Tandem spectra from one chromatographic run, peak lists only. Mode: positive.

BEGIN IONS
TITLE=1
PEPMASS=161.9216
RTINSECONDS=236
134.096 67
134.060 100
128.133 34
120.081 55
119.085 39
106.065 92
84.960 59
END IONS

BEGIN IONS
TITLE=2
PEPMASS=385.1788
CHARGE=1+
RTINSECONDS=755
385.178 100
324.327 20
133.015 1
END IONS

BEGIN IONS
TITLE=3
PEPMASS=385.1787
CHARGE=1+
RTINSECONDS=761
385.179 100
324.326 16
173.220 1
83.948 1
END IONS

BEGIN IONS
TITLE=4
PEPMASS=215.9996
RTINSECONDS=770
173.989 57
87.977 100
END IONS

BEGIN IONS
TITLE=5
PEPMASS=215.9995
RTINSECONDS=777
173.989 59
87.977 100
END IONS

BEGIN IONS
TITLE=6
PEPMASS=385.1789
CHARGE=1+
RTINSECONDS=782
385.179 100
324.326 18
140.028 2
END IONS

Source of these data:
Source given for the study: environmental samples
Instrument: Q Exactive
Preparation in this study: DOM extracted from seawater by solid-phase extraction (PPL cartridges); analysed by LC-MS on a Q Exactive.
Sample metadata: method: Q Exactive LC-MS; material: coral reef seawater dissolved organic matter; extract: solid-phase extraction (PPL); setting: coral reef
Project: DOM - Curacao Coral Reef
